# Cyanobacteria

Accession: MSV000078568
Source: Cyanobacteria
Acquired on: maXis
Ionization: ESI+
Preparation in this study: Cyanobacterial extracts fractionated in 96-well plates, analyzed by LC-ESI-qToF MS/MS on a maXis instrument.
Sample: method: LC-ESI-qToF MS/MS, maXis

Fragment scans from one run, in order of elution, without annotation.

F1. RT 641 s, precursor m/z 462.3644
m/z 123.1184 I 45; m/z 226.9484 I 100; m/z 242.7421 I 41; m/z 243.9530 I 52; m/z 255.9952 I 40; m/z 298.8756 I 37; m/z 332.3025 I 39; m/z 363.3537 I 35; m/z 423.1534 I 30; m/z 460.7830 I 36

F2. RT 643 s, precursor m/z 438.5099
m/z 214.2516 I 34; m/z 215.2611 I 34; m/z 242.2826 I 33; m/z 282.3297 I 40; m/z 321.8532 I 34; m/z 321.8782 I 35; m/z 340.3611 I 83; m/z 362.3295 I 100; m/z 379.0641 I 33; m/z 412.1851 I 36

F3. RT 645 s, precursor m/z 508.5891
m/z 140.1401 I 63; m/z 226.9501 I 97; m/z 242.9248 I 63; m/z 252.9723 I 64; m/z 371.1612 I 64; m/z 372.1972 I 70; m/z 471.7847 I 63; m/z 489.8041 I 100; m/z 493.5449 I 70; m/z 506.5499 I 68

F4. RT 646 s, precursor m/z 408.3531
m/z 107.9639 I 54; m/z 138.0768 I 77; m/z 254.2862 I 47; m/z 269.8689 I 78; m/z 270.9785 I 50; m/z 343.2177 I 49; m/z 348.3252 I 100; m/z 371.1597 I 48; m/z 405.1800 I 51; m/z 406.2179 I 47

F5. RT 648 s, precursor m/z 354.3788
m/z 138.1239 I 5; m/z 158.9664 I 6; m/z 166.1602 I 6; m/z 216.9191 I 8; m/z 266.2853 I 7; m/z 284.2942 I 42; m/z 285.2980 I 17; m/z 314.1922 I 12; m/z 352.3591 I 13; m/z 354.3736 I 100

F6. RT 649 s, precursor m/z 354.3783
m/z 182.1842 I 10; m/z 186.2390 I 11; m/z 271.7687 I 11; m/z 284.2926 I 100; m/z 285.2951 I 16; m/z 314.1973 I 13; m/z 314.2220 I 11; m/z 315.1965 I 14; m/z 338.3538 I 12; m/z 352.3571 I 17

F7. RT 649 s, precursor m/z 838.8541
m/z 226.9494 I 100; m/z 294.9435 I 8; m/z 362.9250 I 32; m/z 396.1246 I 8; m/z 430.9194 I 12; m/z 432.9481 I 9; m/z 566.8906 I 21; m/z 702.8657 I 13; m/z 770.8578 I 12; m/z 803.7691 I 9

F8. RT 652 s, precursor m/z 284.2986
m/z 104.9825 I 67; m/z 133.0830 I 73; m/z 198.1809 I 80; m/z 235.9012 I 62; m/z 259.1521 I 77; m/z 261.1779 I 67; m/z 261.8892 I 73; m/z 263.8868 I 65; m/z 266.2831 I 98; m/z 268.2968 I 100

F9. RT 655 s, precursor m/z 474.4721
m/z 172.1118 I 100; m/z 200.8709 I 51; m/z 200.9501 I 48; m/z 226.9471 I 55; m/z 232.1312 I 57; m/z 338.9317 I 47; m/z 415.3472 I 51; m/z 471.1009 I 82; m/z 472.1080 I 66; m/z 472.4845 I 81

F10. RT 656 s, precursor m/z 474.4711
m/z 172.1127 I 96; m/z 323.1750 I 26; m/z 377.3369 I 40; m/z 440.2706 I 22; m/z 456.9599 I 24; m/z 471.1010 I 69; m/z 471.3307 I 46; m/z 472.1078 I 100; m/z 472.3229 I 46; m/z 472.4849 I 66

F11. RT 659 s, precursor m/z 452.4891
m/z 178.9937 I 45; m/z 184.8833 I 49; m/z 242.2866 I 49; m/z 256.2595 I 47; m/z 259.0309 I 100; m/z 261.0240 I 66; m/z 362.9254 I 88; m/z 404.8335 I 44; m/z 424.4341 I 55; m/z 429.2741 I 49

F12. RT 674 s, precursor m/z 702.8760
m/z 158.9638 I 26; m/z 226.9485 I 100; m/z 294.9408 I 12; m/z 362.9226 I 44; m/z 364.9301 I 10; m/z 430.9130 I 46; m/z 431.9177 I 12; m/z 432.9176 I 10; m/z 498.9022 I 18; m/z 566.8865 I 12

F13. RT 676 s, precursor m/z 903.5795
m/z 158.9608 I 49; m/z 226.9506 I 100; m/z 362.9205 I 18; m/z 430.9099 I 19; m/z 498.9000 I 18; m/z 515.2405 I 23; m/z 575.2626 I 32; m/z 661.3081 I 20; m/z 662.3018 I 25; m/z 770.8486 I 17

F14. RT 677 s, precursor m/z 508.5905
m/z 227.1785 I 53; m/z 256.2987 I 100; m/z 270.3150 I 88; m/z 306.8938 I 76; m/z 459.9186 I 58; m/z 465.1191 I 80; m/z 465.7765 I 75; m/z 473.9999 I 56; m/z 487.8141 I 58; m/z 492.5557 I 67

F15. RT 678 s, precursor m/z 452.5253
m/z 71.9630 I 70; m/z 133.0871 I 61; m/z 220.2774 I 72; m/z 228.2564 I 64; m/z 282.3142 I 63; m/z 315.1005 I 69; m/z 403.1705 I 63; m/z 406.4463 I 63; m/z 413.2560 I 86; m/z 450.7568 I 100

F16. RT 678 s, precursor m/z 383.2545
m/z 259.1436 I 7; m/z 261.1478 I 5; m/z 273.1630 I 8; m/z 315.2111 I 18; m/z 316.2174 I 6; m/z 318.2102 I 5; m/z 342.2203 I 100; m/z 343.2251 I 26; m/z 344.2187 I 46; m/z 345.2214 I 9

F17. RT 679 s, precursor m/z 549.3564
m/z 178.9876 I 9; m/z 301.1818 I 9; m/z 309.8897 I 11; m/z 441.2157 I 10; m/z 475.2826 I 12; m/z 476.2913 I 9; m/z 484.8768 I 10; m/z 497.2770 I 100; m/z 547.3557 I 10; m/z 547.4827 I 10

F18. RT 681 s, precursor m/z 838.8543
m/z 226.9508 I 100; m/z 227.9579 I 16; m/z 294.9355 I 19; m/z 362.9238 I 32; m/z 430.9122 I 18; m/z 498.8972 I 19; m/z 566.8928 I 23; m/z 634.8713 I 29; m/z 702.8649 I 28; m/z 704.8992 I 14

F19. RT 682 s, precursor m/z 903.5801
m/z 158.9598 I 22; m/z 226.9487 I 100; m/z 430.9108 I 28; m/z 515.2421 I 31; m/z 575.2626 I 81; m/z 576.2648 I 31; m/z 577.2690 I 22; m/z 661.3021 I 90; m/z 662.3011 I 38; m/z 702.8617 I 36

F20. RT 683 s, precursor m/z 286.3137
m/z 193.1796 I 47; m/z 200.9774 I 54; m/z 252.1656 I 44; m/z 267.1548 I 72; m/z 268.3077 I 100; m/z 284.1348 I 44; m/z 284.2892 I 38; m/z 284.3298 I 53

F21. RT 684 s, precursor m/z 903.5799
m/z 226.9493 I 61; m/z 487.2519 I 19; m/z 515.2391 I 56; m/z 516.2477 I 17; m/z 575.2644 I 100; m/z 576.2654 I 32; m/z 660.2905 I 16; m/z 661.2985 I 82; m/z 662.3047 I 45; m/z 663.3018 I 15

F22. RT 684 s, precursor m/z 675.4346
m/z 146.1192 I 9; m/z 226.9535 I 12; m/z 362.9250 I 12; m/z 406.9606 I 9; m/z 439.5098 I 8; m/z 442.8899 I 12; m/z 456.8546 I 8; m/z 495.5551 I 8; m/z 611.5544 I 8; m/z 675.4250 I 100

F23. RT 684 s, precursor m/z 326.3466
m/z 158.9630 I 55; m/z 190.9704 I 26; m/z 191.9039 I 33; m/z 240.2695 I 28; m/z 258.2805 I 28; m/z 268.3310 I 30; m/z 286.3134 I 37; m/z 294.2826 I 28; m/z 308.3293 I 28; m/z 324.3198 I 100

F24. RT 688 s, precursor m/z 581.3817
m/z 157.1416 I 53; m/z 158.9608 I 53; m/z 175.9493 I 58; m/z 198.2112 I 74; m/z 226.9487 I 100; m/z 242.9284 I 55; m/z 362.9280 I 90; m/z 409.2367 I 62; m/z 461.2729 I 73; m/z 514.8631 I 64

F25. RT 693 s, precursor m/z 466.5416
m/z 158.9601 I 30; m/z 226.9488 I 49; m/z 242.9185 I 33; m/z 245.1136 I 28; m/z 256.2625 I 32; m/z 263.0295 I 42; m/z 268.3077 I 30; m/z 362.9322 I 56; m/z 423.1548 I 28; m/z 464.5185 I 100

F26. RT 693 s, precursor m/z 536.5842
m/z 158.9629 I 25; m/z 175.9568 I 22; m/z 275.1418 I 27; m/z 284.2909 I 60; m/z 285.2934 I 23; m/z 336.9286 I 29; m/z 533.3337 I 23; m/z 533.4878 I 53; m/z 534.4910 I 100; m/z 534.5639 I 22

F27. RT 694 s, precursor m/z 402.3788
m/z 105.0676 I 15; m/z 132.9813 I 16; m/z 133.0944 I 17; m/z 150.0884 I 100; m/z 345.1664 I 13; m/z 345.9360 I 13; m/z 355.2040 I 15; m/z 387.2799 I 14; m/z 394.1965 I 15; m/z 399.2670 I 14

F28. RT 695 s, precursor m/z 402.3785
m/z 105.0692 I 6; m/z 117.0554 I 8; m/z 119.0818 I 7; m/z 132.0813 I 8; m/z 133.0863 I 9; m/z 150.0918 I 27; m/z 353.8746 I 6; m/z 360.3628 I 5; m/z 399.2323 I 6; m/z 402.3728 I 100

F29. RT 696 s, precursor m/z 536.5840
m/z 282.2930 I 5; m/z 284.2924 I 13; m/z 285.2973 I 8; m/z 489.8110 I 7; m/z 504.3357 I 5; m/z 520.5866 I 6; m/z 533.4880 I 9; m/z 534.6001 I 7; m/z 534.8388 I 5; m/z 536.5765 I 100

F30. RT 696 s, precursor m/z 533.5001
m/z 158.9596 I 38; m/z 158.9773 I 18; m/z 160.9645 I 19; m/z 226.9490 I 100; m/z 227.9519 I 17; m/z 284.2921 I 57; m/z 285.2939 I 19; m/z 348.2843 I 19; m/z 531.3771 I 27; m/z 533.4921 I 45

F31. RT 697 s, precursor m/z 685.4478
m/z 158.9632 I 36; m/z 226.9497 I 100; m/z 274.9640 I 20; m/z 305.1676 I 24; m/z 362.9281 I 35; m/z 430.9293 I 22; m/z 468.9518 I 21; m/z 584.3781 I 20; m/z 614.5359 I 22; m/z 671.4836 I 22

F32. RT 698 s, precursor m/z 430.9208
m/z 119.0881 I 9; m/z 158.9610 I 22; m/z 175.0946 I 7; m/z 184.8893 I 6; m/z 226.9498 I 100; m/z 227.9498 I 9; m/z 292.9146 I 6; m/z 311.2923 I 6; m/z 320.8585 I 14; m/z 428.7332 I 7

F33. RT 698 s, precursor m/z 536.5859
m/z 158.9630 I 47; m/z 226.9506 I 66; m/z 254.2750 I 41; m/z 284.2940 I 100; m/z 298.3181 I 40; m/z 338.3487 I 35; m/z 382.4035 I 37; m/z 491.2790 I 37; m/z 510.9854 I 40; m/z 533.4785 I 57

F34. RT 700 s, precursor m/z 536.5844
m/z 284.2911 I 92; m/z 285.2997 I 62; m/z 330.8458 I 55; m/z 336.8076 I 80; m/z 362.9138 I 61; m/z 505.3062 I 66; m/z 520.5892 I 87; m/z 533.3436 I 56; m/z 533.3605 I 100; m/z 534.5703 I 63

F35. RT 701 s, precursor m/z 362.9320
m/z 90.9740 I 8; m/z 158.9628 I 50; m/z 159.9678 I 5; m/z 226.0995 I 4; m/z 226.9500 I 100; m/z 227.9491 I 4; m/z 228.9606 I 4; m/z 229.0450 I 4; m/z 249.9644 I 4; m/z 268.1647 I 6

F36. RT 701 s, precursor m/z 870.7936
m/z 158.9622 I 15; m/z 184.8857 I 13; m/z 226.9485 I 100; m/z 362.9280 I 16; m/z 430.9101 I 32; m/z 498.9070 I 21; m/z 566.8876 I 19; m/z 634.8796 I 14; m/z 702.8542 I 11; m/z 770.8473 I 11

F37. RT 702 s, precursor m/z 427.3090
m/z 90.9754 I 8; m/z 158.9659 I 16; m/z 168.0739 I 10; m/z 226.9494 I 100; m/z 294.9451 I 9; m/z 362.9285 I 10; m/z 424.3609 I 10; m/z 424.7697 I 9; m/z 425.2732 I 9; m/z 425.3468 I 15

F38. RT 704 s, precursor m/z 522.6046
m/z 184.8862 I 72; m/z 226.9526 I 40; m/z 250.8945 I 35; m/z 282.3238 I 29; m/z 301.9088 I 28; m/z 321.8719 I 29; m/z 388.8542 I 37; m/z 519.5718 I 31; m/z 519.6081 I 29; m/z 520.5828 I 100

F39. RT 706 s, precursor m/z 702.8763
m/z 158.9625 I 53; m/z 226.9491 I 100; m/z 294.9388 I 17; m/z 362.9254 I 43; m/z 430.9147 I 93; m/z 431.9119 I 12; m/z 498.8955 I 15; m/z 566.8911 I 16; m/z 634.8770 I 16; m/z 672.4287 I 11

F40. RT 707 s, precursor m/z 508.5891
m/z 132.9633 I 41; m/z 158.9657 I 63; m/z 256.2979 I 66; m/z 257.2516 I 39; m/z 270.3128 I 100; m/z 284.3234 I 43; m/z 373.2159 I 38; m/z 439.1392 I 37; m/z 471.1051 I 70; m/z 506.4520 I 43

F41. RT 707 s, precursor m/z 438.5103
m/z 214.2443 I 47; m/z 242.2822 I 100; m/z 256.9516 I 59; m/z 322.8502 I 56; m/z 327.0804 I 56; m/z 371.1627 I 65; m/z 371.8253 I 58; m/z 390.1416 I 62; m/z 400.9934 I 65; m/z 436.7164 I 71

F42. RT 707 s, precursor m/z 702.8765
m/z 158.9622 I 34; m/z 226.9497 I 100; m/z 227.9501 I 12; m/z 362.9261 I 30; m/z 401.9570 I 9; m/z 424.1837 I 9; m/z 430.9104 I 87; m/z 498.8990 I 24; m/z 499.9156 I 8; m/z 634.8779 I 12

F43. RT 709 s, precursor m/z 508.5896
m/z 212.2382 I 2; m/z 256.2616 I 2; m/z 256.2998 I 2; m/z 270.3179 I 2; m/z 284.2903 I 2; m/z 284.3356 I 2; m/z 340.9471 I 2; m/z 471.1020 I 2; m/z 506.5550 I 4; m/z 508.5822 I 100

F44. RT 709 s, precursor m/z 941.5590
m/z 158.9619 I 22; m/z 226.9500 I 100; m/z 362.9352 I 18; m/z 430.9155 I 17; m/z 544.2029 I 15; m/z 558.2202 I 18; m/z 584.2277 I 12; m/z 585.2462 I 15; m/z 741.3248 I 11; m/z 770.8563 I 15

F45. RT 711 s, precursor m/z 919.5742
m/z 226.9481 I 100; m/z 491.2338 I 55; m/z 506.2648 I 48; m/z 507.2724 I 54; m/z 518.2289 I 92; m/z 519.2716 I 55; m/z 535.2380 I 68; m/z 536.2370 I 42; m/z 563.2607 I 86; m/z 578.2850 I 71

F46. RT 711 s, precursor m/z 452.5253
m/z 178.9897 I 98; m/z 226.9465 I 77; m/z 228.2136 I 81; m/z 228.2693 I 79; m/z 257.2952 I 90; m/z 259.0173 I 77; m/z 320.9704 I 81; m/z 385.1924 I 100; m/z 414.3804 I 85; m/z 450.4202 I 81

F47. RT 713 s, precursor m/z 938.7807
m/z 226.9478 I 100; m/z 362.9191 I 32; m/z 430.9079 I 20; m/z 499.2043 I 23; m/z 557.2062 I 32; m/z 558.2150 I 60; m/z 559.2234 I 24; m/z 585.2433 I 24; m/z 626.2485 I 17; m/z 634.8736 I 18

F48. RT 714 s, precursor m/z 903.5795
m/z 158.9644 I 24; m/z 226.9483 I 100; m/z 362.9217 I 42; m/z 430.9109 I 26; m/z 565.2398 I 21; m/z 566.8851 I 24; m/z 575.2597 I 30; m/z 634.8715 I 23; m/z 702.8557 I 32; m/z 770.8465 I 53

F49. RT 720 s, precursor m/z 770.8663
m/z 158.9617 I 23; m/z 226.9500 I 81; m/z 294.9369 I 26; m/z 362.9232 I 67; m/z 363.9437 I 15; m/z 430.9141 I 71; m/z 498.8994 I 100; m/z 566.8912 I 61; m/z 634.8773 I 30; m/z 702.8595 I 32

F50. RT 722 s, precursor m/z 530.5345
m/z 144.9329 I 14; m/z 158.9606 I 40; m/z 207.9476 I 16; m/z 226.9508 I 100; m/z 227.9635 I 28; m/z 334.8288 I 15; m/z 362.9214 I 21; m/z 414.2239 I 14; m/z 487.0446 I 14; m/z 528.5522 I 24

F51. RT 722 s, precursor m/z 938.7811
m/z 226.9507 I 100; m/z 362.9225 I 25; m/z 430.9120 I 14; m/z 558.2102 I 14; m/z 566.8817 I 19; m/z 571.2294 I 14; m/z 585.2411 I 15; m/z 630.2661 I 17; m/z 644.2613 I 19; m/z 770.8478 I 24

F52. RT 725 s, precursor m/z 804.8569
m/z 146.1133 I 18; m/z 158.9603 I 41; m/z 226.9503 I 100; m/z 294.9399 I 22; m/z 362.9234 I 40; m/z 430.9134 I 24; m/z 498.9013 I 23; m/z 566.8866 I 30; m/z 634.8624 I 16; m/z 702.8500 I 17

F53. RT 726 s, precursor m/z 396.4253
m/z 158.9626 I 52; m/z 180.9831 I 16; m/z 226.9483 I 74; m/z 284.2915 I 100; m/z 285.2932 I 26; m/z 296.1735 I 16; m/z 312.3206 I 26; m/z 394.2129 I 21; m/z 394.3495 I 24; m/z 394.4017 I 16

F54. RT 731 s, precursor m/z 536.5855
m/z 132.9815 I 30; m/z 158.9581 I 33; m/z 226.9536 I 34; m/z 284.2961 I 100; m/z 354.9192 I 30; m/z 379.8160 I 33; m/z 478.5385 I 30; m/z 492.5596 I 34; m/z 533.5406 I 36; m/z 534.5773 I 38

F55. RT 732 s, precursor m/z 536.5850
m/z 133.0778 I 48; m/z 163.0695 I 52; m/z 214.9221 I 60; m/z 219.0943 I 55; m/z 226.9481 I 100; m/z 242.9340 I 55; m/z 268.9695 I 49; m/z 284.2934 I 78; m/z 363.9263 I 57; m/z 480.5298 I 71

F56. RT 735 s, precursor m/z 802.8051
m/z 158.9603 I 23; m/z 179.0032 I 15; m/z 226.9495 I 100; m/z 362.9249 I 23; m/z 430.9136 I 45; m/z 494.5727 I 11; m/z 498.8995 I 46; m/z 499.8982 I 10; m/z 566.8806 I 13; m/z 702.8461 I 14

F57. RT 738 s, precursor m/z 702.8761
m/z 158.9635 I 28; m/z 226.9478 I 100; m/z 294.9368 I 10; m/z 362.9236 I 21; m/z 430.9108 I 48; m/z 431.9174 I 8; m/z 495.5542 I 8; m/z 498.8911 I 19; m/z 566.8843 I 13; m/z 634.8687 I 13

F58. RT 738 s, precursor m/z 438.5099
m/z 188.0683 I 90; m/z 214.2427 I 56; m/z 240.2610 I 56; m/z 243.0146 I 54; m/z 269.2997 I 71; m/z 302.1772 I 64; m/z 371.1617 I 100; m/z 372.1548 I 53; m/z 373.1576 I 54; m/z 399.2156 I 61

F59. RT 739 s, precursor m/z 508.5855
m/z 227.2416 I 28; m/z 256.2577 I 68; m/z 256.2943 I 48; m/z 257.2667 I 42; m/z 284.2910 I 100; m/z 301.2169 I 27; m/z 312.3126 I 28; m/z 505.5217 I 35; m/z 506.5246 I 37; m/z 506.5554 I 66

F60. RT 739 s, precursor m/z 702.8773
m/z 158.9628 I 30; m/z 159.9611 I 10; m/z 226.9511 I 69; m/z 263.1172 I 9; m/z 362.9230 I 31; m/z 430.9104 I 100; m/z 431.9199 I 16; m/z 498.9015 I 19; m/z 566.8846 I 20; m/z 567.8854 I 7

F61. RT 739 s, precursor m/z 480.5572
m/z 162.9504 I 98; m/z 226.9476 I 88; m/z 243.9504 I 93; m/z 420.8782 I 95; m/z 439.1283 I 100; m/z 440.1424 I 90; m/z 442.2997 I 95; m/z 478.4912 I 100; m/z 478.5264 I 85; m/z 478.5637 I 90

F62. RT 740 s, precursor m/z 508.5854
m/z 226.9511 I 4; m/z 254.2868 I 5; m/z 256.2644 I 8; m/z 256.2982 I 5; m/z 270.3242 I 5; m/z 279.1071 I 4; m/z 284.2969 I 5; m/z 439.1479 I 5; m/z 505.5093 I 5; m/z 508.5797 I 100

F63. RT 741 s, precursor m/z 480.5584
m/z 184.8792 I 58; m/z 205.9279 I 63; m/z 223.8415 I 49; m/z 226.9476 I 53; m/z 252.8922 I 54; m/z 304.8848 I 60; m/z 444.2807 I 60; m/z 450.1862 I 57; m/z 462.5079 I 54; m/z 478.5441 I 100

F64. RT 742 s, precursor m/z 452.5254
m/z 150.9366 I 73; m/z 216.9215 I 70; m/z 226.9476 I 100; m/z 242.2822 I 64; m/z 352.3599 I 66; m/z 354.3717 I 94; m/z 359.8908 I 72; m/z 412.5005 I 81; m/z 413.3135 I 67; m/z 450.2296 I 73

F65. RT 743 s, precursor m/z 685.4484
m/z 226.9478 I 100

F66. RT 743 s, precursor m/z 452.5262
m/z 162.9473 I 83; m/z 172.1074 I 88; m/z 190.9753 I 79; m/z 216.9194 I 90; m/z 255.2881 I 100; m/z 260.0164 I 81; m/z 283.3124 I 79; m/z 354.3716 I 85; m/z 370.8385 I 79; m/z 442.3442 I 83

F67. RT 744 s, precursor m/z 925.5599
m/z 158.9642 I 55; m/z 226.9489 I 100; m/z 257.2253 I 34; m/z 263.1230 I 71; m/z 432.9217 I 29; m/z 498.8938 I 33; m/z 865.5226 I 33; m/z 921.5896 I 36; m/z 922.0099 I 36; m/z 923.5374 I 29

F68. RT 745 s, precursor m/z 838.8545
m/z 173.1015 I 16; m/z 177.1371 I 12; m/z 226.9503 I 100; m/z 294.9295 I 15; m/z 362.9256 I 22; m/z 430.9130 I 37; m/z 498.9056 I 13; m/z 566.8884 I 54; m/z 634.8751 I 44; m/z 702.8680 I 29

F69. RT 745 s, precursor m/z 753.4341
m/z 146.1169 I 11; m/z 158.9596 I 8; m/z 226.9510 I 10; m/z 311.0509 I 6; m/z 361.1679 I 5; m/z 685.4336 I 100; m/z 686.4343 I 33; m/z 687.4435 I 14; m/z 751.4834 I 5; m/z 753.4238 I 10

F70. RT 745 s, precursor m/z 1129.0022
m/z 226.9486 I 14; m/z 430.9194 I 8; m/z 444.8817 I 3; m/z 462.8657 I 3; m/z 466.5338 I 100; m/z 467.5378 I 37; m/z 468.5447 I 14; m/z 471.5517 I 3; m/z 686.4303 I 4; m/z 1013.3636 I 3

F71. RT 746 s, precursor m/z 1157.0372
m/z 158.9641 I 4; m/z 226.9535 I 8; m/z 362.9164 I 6; m/z 430.9147 I 5; m/z 494.5644 I 100; m/z 495.5682 I 29; m/z 496.5683 I 11; m/z 497.5761 I 5; m/z 498.8961 I 6; m/z 1157.0261 I 8

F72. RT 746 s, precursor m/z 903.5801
m/z 226.9487 I 100; m/z 362.9268 I 29; m/z 702.8588 I 33; m/z 770.8490 I 31; m/z 825.5311 I 58; m/z 826.5396 I 41; m/z 827.5258 I 28; m/z 885.5479 I 99; m/z 886.5462 I 73; m/z 887.5530 I 28

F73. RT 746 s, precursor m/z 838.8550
m/z 158.9644 I 22; m/z 175.1219 I 25; m/z 177.1367 I 15; m/z 226.9501 I 100; m/z 362.9240 I 37; m/z 430.9062 I 30; m/z 498.9030 I 24; m/z 566.8856 I 21; m/z 634.8766 I 21; m/z 702.8647 I 19

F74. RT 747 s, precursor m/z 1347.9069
m/z 226.9473 I 4; m/z 362.9210 I 5; m/z 430.9129 I 3; m/z 498.9069 I 4; m/z 566.8865 I 4; m/z 634.8738 I 4; m/z 685.4329 I 100; m/z 686.4348 I 44; m/z 687.4412 I 12; m/z 1017.3267 I 3

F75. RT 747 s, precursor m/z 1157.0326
m/z 226.9483 I 26; m/z 294.9349 I 5; m/z 362.9191 I 7; m/z 494.5647 I 100; m/z 495.5669 I 40; m/z 495.7552 I 4; m/z 496.5638 I 11; m/z 498.8984 I 14; m/z 677.5052 I 5; m/z 685.4276 I 11

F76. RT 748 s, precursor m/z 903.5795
m/z 226.9501 I 100; m/z 430.9141 I 50; m/z 566.8911 I 41; m/z 634.8748 I 58; m/z 702.8643 I 39; m/z 770.8504 I 42; m/z 825.5312 I 75; m/z 826.5316 I 37; m/z 885.5509 I 95; m/z 886.5514 I 91

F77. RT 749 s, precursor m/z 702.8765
m/z 158.9624 I 23; m/z 226.9500 I 100; m/z 227.9503 I 12; m/z 294.9358 I 12; m/z 362.9237 I 38; m/z 364.9392 I 10; m/z 430.9115 I 82; m/z 495.2600 I 9; m/z 498.8977 I 17; m/z 566.8847 I 23

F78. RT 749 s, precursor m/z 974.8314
m/z 158.9655 I 11; m/z 226.9500 I 100; m/z 309.1284 I 11; m/z 362.9253 I 32; m/z 430.9120 I 13; m/z 566.8882 I 19; m/z 634.8806 I 13; m/z 702.8748 I 24; m/z 703.8771 I 9; m/z 770.8471 I 17

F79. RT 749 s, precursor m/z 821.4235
m/z 161.1055 I 16; m/z 164.1392 I 8; m/z 226.9520 I 27; m/z 308.8856 I 9; m/z 362.9219 I 14; m/z 489.3366 I 11; m/z 685.4301 I 100; m/z 686.4422 I 45; m/z 687.4355 I 18; m/z 704.0168 I 9
